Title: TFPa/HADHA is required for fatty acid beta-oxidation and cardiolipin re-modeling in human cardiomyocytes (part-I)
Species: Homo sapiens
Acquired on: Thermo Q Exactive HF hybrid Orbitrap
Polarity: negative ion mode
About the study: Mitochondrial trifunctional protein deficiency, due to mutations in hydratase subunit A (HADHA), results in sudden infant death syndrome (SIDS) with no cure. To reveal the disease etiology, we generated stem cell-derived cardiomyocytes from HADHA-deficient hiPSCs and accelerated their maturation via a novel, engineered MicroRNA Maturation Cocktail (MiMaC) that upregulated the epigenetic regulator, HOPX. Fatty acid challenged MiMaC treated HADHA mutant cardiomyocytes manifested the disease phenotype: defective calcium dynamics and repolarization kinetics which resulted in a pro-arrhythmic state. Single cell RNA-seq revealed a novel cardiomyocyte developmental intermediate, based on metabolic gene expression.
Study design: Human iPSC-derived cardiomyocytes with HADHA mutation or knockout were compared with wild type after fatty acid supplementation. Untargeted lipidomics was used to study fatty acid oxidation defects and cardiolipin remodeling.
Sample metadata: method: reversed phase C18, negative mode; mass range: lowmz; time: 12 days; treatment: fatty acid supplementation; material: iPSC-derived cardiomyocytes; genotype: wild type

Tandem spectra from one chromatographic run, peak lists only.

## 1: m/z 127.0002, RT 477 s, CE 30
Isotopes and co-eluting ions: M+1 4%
peak_mz, Relative intensity
82.181, 999
120.764, 695
124.106, 710

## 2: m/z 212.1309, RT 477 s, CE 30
peak_mz, Relative intensity
92.049, 300
134.027, 53
136.043, 228
141.000, 319
146.097, 444
148.112, 999
156.012, 232

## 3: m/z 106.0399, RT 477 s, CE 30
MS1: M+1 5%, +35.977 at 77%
peak_mz, Relative intensity
71.712, 29
72.652, 27
73.710, 30
106.040, 999

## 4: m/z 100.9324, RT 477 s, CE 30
peak_mz, Relative intensity
76.922, 7
100.932, 999

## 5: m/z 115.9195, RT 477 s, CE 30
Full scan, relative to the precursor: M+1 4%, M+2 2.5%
peak_mz, Relative intensity
89.013, 318
89.994, 57
99.925, 205
115.920, 999

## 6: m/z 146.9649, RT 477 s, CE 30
peak_mz, Relative intensity
72.999, 838
79.927, 698
87.942, 818
88.917, 797
89.098, 796
96.117, 799
100.070, 880
103.931, 919
108.860, 790
112.929, 764
115.100, 816
122.943, 736
133.019, 999
135.982, 697
140.117, 969
140.956, 754

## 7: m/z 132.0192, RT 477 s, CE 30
peak_mz, Relative intensity
77.013, 999
91.029, 859
121.996, 413
132.018, 429

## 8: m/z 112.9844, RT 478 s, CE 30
peak_mz, Relative intensity
79.139, 999
99.088, 925

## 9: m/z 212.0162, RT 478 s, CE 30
peak_mz, Relative intensity
92.049, 280
134.027, 62
136.043, 236
141.001, 262
146.097, 429
148.112, 999
156.011, 215

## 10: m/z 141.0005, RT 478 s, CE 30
peak_mz, Relative intensity
95.672, 999

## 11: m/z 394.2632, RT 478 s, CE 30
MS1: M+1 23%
peak_mz, Relative intensity
83.269, 485
95.161, 507
101.770, 519
143.171, 581
220.317, 999
293.999, 654
315.851, 574

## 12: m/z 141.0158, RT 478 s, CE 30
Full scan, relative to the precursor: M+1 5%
peak_mz, Relative intensity
105.775, 672
141.019, 999

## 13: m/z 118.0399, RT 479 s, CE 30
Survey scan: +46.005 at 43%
peak_mz, Relative intensity
76.986, 147
85.053, 132
91.029, 628
100.925, 303
118.040, 999

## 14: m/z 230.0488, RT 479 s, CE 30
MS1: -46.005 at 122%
peak_mz, Relative intensity
77.953, 223
184.043, 281
202.211, 281
218.058, 999

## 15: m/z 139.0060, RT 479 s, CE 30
peak_mz, Relative intensity
91.271, 50
96.959, 999
126.741, 60
131.065, 64
139.006, 372

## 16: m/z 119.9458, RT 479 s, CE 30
peak_mz, Relative intensity
71.223, 878
84.310, 999
113.662, 791
118.002, 751

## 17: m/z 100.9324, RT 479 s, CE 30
peak_mz, Relative intensity
99.925, 582
100.932, 999

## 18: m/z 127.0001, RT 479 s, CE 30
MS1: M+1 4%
peak_mz, Relative intensity
77.949, 870
81.959, 767
83.931, 937
87.007, 824
98.066, 781
106.972, 833
111.066, 895
112.967, 800
123.140, 999

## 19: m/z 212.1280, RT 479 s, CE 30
peak_mz, Relative intensity
92.049, 315
134.027, 59
136.043, 218
141.001, 298
146.097, 473
148.112, 999
156.011, 192

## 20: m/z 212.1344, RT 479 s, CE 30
peak_mz, Relative intensity
92.049, 297
134.027, 60
136.043, 228
141.000, 289
146.097, 441
148.112, 999
156.012, 213
212.138, 60

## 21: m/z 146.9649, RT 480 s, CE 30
peak_mz, Relative intensity
120.043, 805
135.397, 860
139.470, 999

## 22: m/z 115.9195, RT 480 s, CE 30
peak_mz, Relative intensity
89.013, 406
99.924, 109
115.920, 999

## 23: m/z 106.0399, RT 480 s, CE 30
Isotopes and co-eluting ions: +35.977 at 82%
peak_mz, Relative intensity
75.265, 30
106.040, 999

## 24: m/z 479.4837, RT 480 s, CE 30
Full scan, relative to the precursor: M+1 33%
peak_mz, Relative intensity
119.868, 10
119.876, 5
233.190, 6
479.484, 999

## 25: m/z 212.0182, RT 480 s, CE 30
peak_mz, Relative intensity
92.049, 303
134.027, 59
136.043, 213
141.000, 311
146.097, 500
148.112, 999
156.012, 226

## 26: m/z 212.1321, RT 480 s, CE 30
peak_mz, Relative intensity
92.049, 276
134.027, 74
136.043, 195
141.001, 305
146.097, 423
148.112, 999
156.012, 220

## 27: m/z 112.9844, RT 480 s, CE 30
peak_mz, Relative intensity
91.454, 999

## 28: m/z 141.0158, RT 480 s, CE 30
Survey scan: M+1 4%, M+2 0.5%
peak_mz, Relative intensity
77.599, 933
78.058, 925
85.838, 858
88.134, 999
115.817, 892

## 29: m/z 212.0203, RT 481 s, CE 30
peak_mz, Relative intensity
92.049, 287
136.043, 216
141.000, 301
146.097, 445
148.112, 999
156.011, 215

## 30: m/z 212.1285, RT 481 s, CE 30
peak_mz, Relative intensity
92.049, 273
134.027, 52
136.043, 217
141.001, 277
146.096, 414
148.112, 999
156.012, 221
